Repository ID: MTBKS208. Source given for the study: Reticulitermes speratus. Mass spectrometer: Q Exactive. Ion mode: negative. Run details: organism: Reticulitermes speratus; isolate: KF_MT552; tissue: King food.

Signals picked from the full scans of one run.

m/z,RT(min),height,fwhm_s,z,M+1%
257.103,10.28,3.0e4,33,-,-
479.804,10.32,1.8e4,45,-,-
317.966,10.32,1.5e4,55,-,-
337.953,10.32,1.4e4,109,-,-
264.963,10.32,1.1e4,23,-,-
250.908,10.32,1.0e4,14,-,-
291.911,10.32,9.0e3,17,-,-
516.204,10.35,4.7e4,9,-,-
480.991,10.35,1.4e4,17,-,-
295.228,10.39,1.8e4,17,-,-
237.924,10.39,1.2e4,21,-,-
346.864,10.42,4.8e4,13,-,-
379.865,10.42,4.5e4,13,-,-
340.860,10.42,4.2e4,9,-,-
229.937,10.42,4.0e4,11,-,-
388.875,10.42,3.2e4,13,-,-
337.863,10.42,3.1e4,11,-,-
505.803,10.42,2.8e4,23,-,-
334.880,10.42,2.4e4,13,-,-
246.864,10.42,2.1e4,21,-,-
457.787,10.42,2.0e4,39,-,-
367.908,10.42,2.0e4,13,-,-
317.880,10.42,1.6e4,260,-,-
377.860,10.42,1.5e4,19,-,-
335.862,10.42,1.4e4,47,-,-
248.901,10.42,1.1e4,21,-,-
270.929,10.42,9.4e3,27,-,-
310.858,10.46,1.4e4,13,-,-
299.882,10.46,1.2e4,15,-,-
408.862,10.46,1.0e4,33,-,-
232.925,10.46,9.8e3,33,-,-
315.893,10.46,9.7e3,21,-,-
469.832,10.50,1.9e4,37,-,-
455.787,10.50,1.9e4,35,-,-
324.846,10.50,1.6e4,28,-,-
359.172,10.50,1.6e4,16,-,-
346.890,10.50,1.1e4,35,-,-
443.261,10.53,2.5e4,8,-,-
321.872,10.53,1.7e4,45,-,-
245.103,10.53,1.4e4,201,-,-
346.880,10.53,1.2e4,16,-,-
359.974,10.53,1.1e4,57,-,-
363.956,10.57,2.8e4,72,-,-
320.951,10.57,1.7e4,33,-,-
230.986,10.57,1.6e4,78,-,-
363.905,10.57,1.4e4,19,-,-
289.130,10.57,1.1e4,41,-,-
346.056,10.60,1.5e4,41,-,-
232.897,10.60,1.3e4,92,-,-
274.937,10.60,1.1e4,49,-,-
238.937,10.60,9.4e3,18,-,-
345.156,10.63,1.6e4,53,-,-
277.877,10.63,1.3e4,49,-,-
425.328,10.63,1.2e4,36,-,-
323.873,10.63,1.2e4,31,-,-
325.862,10.63,1.2e4,18,-,-
291.911,10.63,9.0e3,14,-,-
371.901,10.66,1.3e4,41,-,-
254.976,10.70,1.8e4,61,-,-
313.872,10.70,1.5e4,100,-,-
353.882,10.70,1.3e4,22,-,-
417.213,10.70,1.2e4,16,-,-
393.173,10.70,1.1e4,10,-,-
340.890,10.70,1.0e4,23,-,-
324.943,10.70,1.0e4,10,-,-
297.827,10.73,1.5e4,90,-,-
309.957,10.73,1.4e4,38,-,-
405.906,10.73,1.3e4,36,-,-
295.228,10.77,4.7e4,20,-,-
442.166,10.77,4.7e4,10,-,-
298.247,10.77,3.3e4,12,-,-
298.157,10.77,1.2e4,20,-,-
387.203,10.77,9.9e3,10,-,-
366.870,10.80,1.0e4,22,-,-
264.030,10.80,9.8e3,14,-,-
376.891,10.80,9.6e3,10,-,-
246.965,10.80,8.8e3,24,-,-
308.906,10.83,1.9e4,32,-,-
245.947,10.83,1.3e4,59,-,-
475.810,10.83,1.3e4,20,-,-
237.907,10.83,1.2e4,59,-,-
480.991,10.83,1.1e4,14,-,-
407.258,10.86,3.7e4,8,-,-
479.803,10.86,1.4e4,20,-,-
493.820,10.86,1.2e4,20,-,-
395.865,10.86,1.1e4,20,-,-
242.887,10.86,1.1e4,35,-,-
329.125,10.86,1.0e4,24,-,-
265.148,10.86,1.0e4,20,-,-
419.193,10.90,1.7e4,49,-,-
231.006,10.90,1.4e4,35,-,-
299.114,10.90,1.4e4,22,-,-
305.926,10.90,1.1e4,26,-,-
262.858,10.93,1.5e4,51,-,-
273.135,10.93,1.5e4,49,-,-
385.834,10.93,1.4e4,127,-,-
278.987,10.93,1.3e4,43,-,-
416.339,10.97,5.7e4,8,-,-
337.889,10.97,1.5e4,14,-,-
521.216,10.97,1.5e4,33,-,-
339.877,10.97,1.5e4,65,-,-
405.865,10.97,1.1e4,16,-,-
459.334,11.00,1.9e4,104,-,-
315.145,11.00,1.5e4,147,-,-
301.129,11.00,1.1e4,51,-,-
255.935,11.00,1.0e4,20,-,-
302.899,11.00,9.1e3,16,-,-
443.260,11.04,5.3e4,10,-,-
409.274,11.04,4.8e4,8,-,-
313.239,11.04,2.4e4,16,-,-
436.292,11.04,1.9e4,10,-,-
358.810,11.04,1.6e4,14,-,-
346.880,11.04,1.5e4,12,-,-
238.937,11.04,1.3e4,14,-,-
403.198,11.04,1.2e4,45,-,-
387.167,11.04,1.1e4,18,-,-
373.187,11.04,9.5e3,19,-,-
300.049,11.04,9.5e3,26,-,-
258.952,11.07,2.2e4,31,-,-
317.124,11.07,1.8e4,39,-,-
273.098,11.07,1.4e4,62,-,-
331.140,11.07,1.1e4,17,-,-
352.837,11.11,1.1e4,32,-,-
378.981,11.11,1.0e4,29,-,-
342.008,11.11,9.5e3,19,-,-
550.800,11.14,1.1e4,35,-,-
244.985,11.17,2.0e4,49,-,-
267.910,11.17,1.3e4,84,-,-
277.145,11.24,2.0e4,82,-,-
313.872,11.24,1.9e4,25,-,-
310.858,11.24,1.4e4,55,-,-
245.983,11.24,1.4e4,41,-,-
246.886,11.24,1.4e4,19,-,-
309.870,11.24,1.2e4,31,-,-
257.959,11.24,1.2e4,53,-,-
387.834,11.28,1.8e4,78,-,-
359.872,11.28,1.6e4,43,-,-
306.077,11.32,1.5e4,101,-,-
250.908,11.32,1.4e4,25,-,-
334.915,11.32,1.0e4,14,-,-
278.987,11.35,1.3e4,16,-,-
251.148,11.35,1.2e4,47,-,-
441.810,11.35,1.2e4,20,-,-
371.902,11.35,1.1e4,22,-,-
436.867,11.35,9.7e3,21,-,-
312.913,11.38,1.6e4,36,-,-
334.880,11.38,1.4e4,36,-,-
329.124,11.38,1.3e4,14,-,-
260.902,11.38,1.2e4,21,-,-
288.989,11.38,1.2e4,30,-,-
341.234,11.38,1.1e4,14,-,-
343.893,11.38,1.0e4,14,-,-
250.921,11.38,9.2e3,14,-,-
449.846,11.41,1.6e4,49,-,-
335.862,11.41,1.5e4,26,-,-
313.165,11.41,1.3e4,18,-,-
257.103,11.41,1.3e4,45,-,-
237.907,11.41,1.2e4,24,-,-
417.212,11.41,1.0e4,12,-,-
442.167,11.41,9.9e3,16,-,-
336.880,11.41,9.1e3,16,-,-
792.900,11.45,3.2e4,33,-,-
417.287,11.45,2.2e4,20,-,-
486.790,11.45,1.9e4,16,-,-
372.902,11.45,1.5e4,36,-,-
309.957,11.45,1.2e4,30,-,-
301.129,11.45,1.1e4,28,-,-
285.098,11.45,9.4e3,20,-,-
249.149,11.45,9.4e3,14,-,-
232.925,11.45,9.0e3,72,-,-
698.913,11.48,2.9e4,39,-,-
243.196,11.48,2.6e4,11,-,-
264.030,11.48,1.6e4,68,-,-
308.906,11.48,1.3e4,30,-,-
241.892,11.48,1.2e4,126,-,-
361.011,11.48,1.2e4,43,-,-
317.161,11.48,1.0e4,14,-,-
794.898,11.52,1.7e4,20,-,-
271.228,11.55,1.6e4,12,-,-
299.882,11.55,1.4e4,57,-,-
469.832,11.55,1.3e4,33,-,-
395.866,11.55,9.8e3,46,-,-
509.798,11.59,4.7e4,12,-,-
502.780,11.59,4.3e4,12,-,-
496.791,11.59,3.3e4,12,-,-
344.866,11.59,2.1e4,10,-,-
262.858,11.59,1.8e4,22,-,-
360.881,11.59,1.6e4,41,-,-
493.820,11.59,1.6e4,8,-,-
367.908,11.59,1.1e4,16,-,-
597.306,11.62,5.4e4,10,-,-
280.983,11.62,3.2e4,18,-,-
564.332,11.62,2.3e4,10,-,-
345.156,11.62,1.9e4,45,-,-
346.880,11.62,1.6e4,16,-,-
298.157,11.62,1.5e4,34,-,-
259.022,11.62,1.4e4,28,-,-
315.850,11.62,1.3e4,34,-,-
385.834,11.65,1.6e4,28,-,-
316.849,11.65,1.3e4,41,-,-
378.982,11.65,1.2e4,31,-,-
283.929,11.65,1.2e4,28,-,-
342.052,11.65,1.1e4,24,-,-
242.887,11.65,1.0e4,12,-,-
299.186,11.65,9.6e3,18,-,-
419.302,11.68,4.8e4,10,-,-
337.889,11.68,1.4e4,45,-,-
246.886,11.68,1.1e4,14,-,-
247.962,11.68,1.0e4,24,-,-
269.103,11.68,9.3e3,28,-,-
471.832,11.71,1.6e4,43,-,-
376.891,11.71,1.5e4,22,-,-
230.986,11.71,1.5e4,51,-,-
435.188,11.71,1.2e4,14,-,-
226.918,11.71,9.3e3,39,-,-
302.899,11.75,1.2e4,38,-,-
239.129,11.75,1.1e4,64,-,-
231.871,11.79,1.1e4,15,-,-
224.965,11.79,1.1e4,35,-,-
245.103,11.79,1.0e4,30,-,-
313.130,11.79,9.3e3,28,-,-
359.974,11.82,2.0e4,8,-,-
232.897,11.82,1.4e4,71,-,-
231.006,11.82,1.3e4,123,-,-
273.135,11.82,1.3e4,28,-,-
305.927,11.82,1.2e4,46,-,-
287.941,11.82,1.2e4,15,-,-
470.815,11.82,8.9e3,15,-,-
277.877,11.85,1.1e4,31,-,-
313.239,11.88,1.8e4,23,-,-
313.165,11.88,1.5e4,29,-,-
505.803,11.88,1.3e4,15,-,-
339.291,11.88,1.2e4,13,-,-
245.947,11.88,1.1e4,27,-,-
486.789,11.90,1.8e4,99,-,-
349.868,11.90,1.6e4,96,-,-
480.991,11.90,1.4e4,39,-,-
323.910,11.90,1.4e4,23,-,-
369.844,11.93,4.9e4,7,-,-
358.811,11.93,4.4e4,11,-,-
254.939,11.93,4.3e4,11,-,-
416.847,11.93,4.1e4,11,-,-
289.886,11.93,3.3e4,17,-,-
327.956,11.93,3.2e4,17,-,-
324.846,11.96,1.6e4,111,-,-
476.279,12.00,2.1e4,8,-,-
407.188,12.03,2.3e4,29,-,-
528.274,12.03,2.1e4,8,-,-
493.820,12.03,1.8e4,29,-,-
469.158,12.03,1.7e4,8,-,-
346.056,12.03,1.6e4,53,-,-
405.906,12.03,1.5e4,40,-,-
379.867,12.03,1.5e4,12,-,-
245.983,12.03,1.5e4,37,-,-
258.959,12.03,1.4e4,200,-,-
310.858,12.03,1.3e4,20,-,-
299.883,12.03,1.2e4,14,-,-
353.896,12.07,2.0e4,38,-,-
425.328,12.07,1.7e4,110,-,-
308.857,12.07,9.8e3,19,-,-
323.874,12.07,9.5e3,23,-,-
299.150,12.10,1.0e4,14,-,-
226.918,12.10,1.0e4,20,-,-
496.159,12.14,2.3e4,33,-,-
325.862,12.14,1.7e4,16,-,-
259.022,12.14,1.6e4,10,-,-
272.959,12.14,1.6e4,55,-,-
471.832,12.14,1.6e4,10,-,-
317.161,12.14,1.4e4,27,-,-
459.334,12.14,1.3e4,27,-,-
291.866,12.14,9.9e3,18,-,-
234.913,12.14,9.2e3,12,-,-
269.212,12.17,2.7e4,14,-,-
344.866,12.17,1.4e4,25,-,-
237.907,12.17,1.3e4,41,-,-
391.198,12.17,1.1e4,19,-,-
246.886,12.17,1.0e4,18,-,-
250.908,12.17,9.3e3,14,-,-
274.937,12.20,1.0e4,14,-,-
243.087,12.20,9.9e3,16,-,-
321.905,12.23,3.2e4,42,-,-
251.148,12.23,1.6e4,43,-,-
419.193,12.23,1.6e4,38,-,-
346.880,12.23,1.4e4,14,-,-
342.051,12.23,8.9e3,27,-,-
262.912,12.26,1.7e4,70,-,-
351.868,12.29,5.5e4,11,-,-
274.859,12.29,5.5e4,13,-,-
338.875,12.29,4.5e4,15,1,28
342.855,12.29,3.9e4,26,-,-
340.860,12.29,3.6e4,34,-,-
505.803,12.29,3.3e4,15,-,-
227.894,12.29,2.5e4,40,-,-
278.853,12.29,2.5e4,13,-,-
405.864,12.29,2.4e4,42,-,-
392.871,12.29,2.1e4,13,-,-
344.979,12.29,2.1e4,68,-,-
457.786,12.29,2.0e4,16,-,-
335.862,12.29,1.9e4,34,-,-
423.837,12.29,1.9e4,29,-,-
290.934,12.29,1.7e4,31,-,-
479.803,12.29,1.7e4,23,-,-
395.865,12.29,1.6e4,21,-,-
241.892,12.29,1.6e4,25,-,-
277.877,12.29,1.3e4,20,-,-
277.904,12.33,1.8e4,56,-,-
287.114,12.33,1.5e4,15,-,-
343.894,12.33,1.4e4,46,-,-
375.167,12.33,1.2e4,22,-,-
239.949,12.38,4.9e4,42,-,-
337.917,12.38,1.9e4,40,-,-
320.951,12.38,1.9e4,28,-,-
378.779,12.38,1.8e4,51,-,-
257.103,12.38,1.2e4,27,-,-
312.913,12.42,1.1e4,14,-,-
297.827,12.45,1.3e4,96,-,-
273.098,12.45,1.2e4,23,-,-
597.307,12.48,4.8e4,7,-,-
260.902,12.48,2.4e4,13,-,-
328.904,12.48,2.1e4,178,-,-
317.966,12.48,2.0e4,121,-,-
244.985,12.48,1.8e4,33,-,-
403.198,12.48,1.6e4,80,-,-
336.880,12.48,1.5e4,28,-,-
352.837,12.48,1.5e4,9,-,-
361.011,12.48,1.4e4,15,-,-
301.129,12.48,1.4e4,47,-,-
389.183,12.48,1.3e4,46,-,-
550.800,12.48,1.3e4,19,-,-
259.022,12.48,1.2e4,51,-,-
377.911,12.48,1.2e4,44,-,-
298.157,12.48,1.1e4,11,-,-
321.872,12.48,1.1e4,45,-,-
265.148,12.48,1.1e4,26,-,-
344.866,12.48,9.4e3,13,-,-
421.282,12.50,2.8e4,21,-,-
436.816,12.50,2.4e4,121,-,-
382.875,12.50,2.0e4,71,-,-
324.909,12.50,1.6e4,45,-,-
249.971,12.50,1.5e4,185,-,-
313.165,12.50,1.3e4,31,-,-
315.145,12.50,1.3e4,71,-,-
291.865,12.50,1.3e4,37,-,-
357.156,12.50,1.1e4,38,-,-
224.965,12.50,1.1e4,9,-,-
373.821,12.50,9.7e3,15,-,-
267.911,12.50,9.3e3,10,-,-
234.913,12.50,8.9e3,26,-,-
425.864,12.53,1.5e4,70,-,-
276.907,12.53,1.5e4,77,-,-
313.872,12.53,1.2e4,38,-,-
317.161,12.53,1.1e4,11,-,-
294.955,12.57,1.2e4,16,-,-
255.935,12.57,1.2e4,43,-,-
309.921,12.63,2.3e4,89,-,-
342.118,12.63,1.4e4,128,-,-
457.121,12.63,1.3e4,26,-,-
512.795,12.63,1.3e4,12,-,-
231.087,12.63,1.1e4,84,-,-
274.937,12.63,9.2e3,19,-,-
345.156,12.66,1.8e4,84,-,-
323.910,12.66,1.1e4,14,-,-
273.135,12.66,1.1e4,29,-,-
479.804,12.66,1.1e4,10,-,-
434.165,12.66,1.0e4,12,-,-
480.171,12.70,1.4e4,33,-,-
231.871,12.70,1.3e4,65,-,-
299.882,12.70,1.3e4,21,-,-
437.849,12.70,1.3e4,12,-,-
238.957,12.70,1.2e4,30,-,-
299.259,12.73,3.7e4,8,-,-
264.030,12.73,1.8e4,75,-,-
242.976,12.73,1.6e4,145,-,-
230.956,12.73,1.6e4,64,-,-
419.193,12.73,1.6e4,21,-,-
327.181,12.73,1.1e4,14,-,-
346.056,12.73,1.1e4,35,-,-
255.087,12.73,9.1e3,25,-,-
241.892,12.77,1.3e4,63,-,-
391.162,12.77,1.3e4,9,-,-
310.858,12.77,1.1e4,43,-,-
502.782,12.77,1.1e4,12,-,-
245.947,12.77,9.0e3,40,-,-
313.054,12.80,3.2e4,62,-,-
277.877,12.80,1.4e4,17,-,-
363.905,12.80,1.2e4,14,-,-
387.203,12.80,1.2e4,19,-,-
417.177,12.80,1.0e4,35,-,-
419.302,12.83,2.9e4,9,-,-
315.850,12.83,1.3e4,40,-,-
243.087,12.83,1.1e4,46,-,-
302.899,12.83,1.0e4,31,-,-
313.130,12.83,9.7e3,20,-,-
242.176,12.83,9.4e3,15,-,-
341.233,12.83,9.1e3,13,-,-
441.810,12.86,1.5e4,32,-,-
361.011,12.89,1.1e4,23,-,-
271.228,12.92,3.3e4,17,-,-
248.922,12.92,2.6e4,12,-,-
277.904,12.92,1.6e4,63,-,-
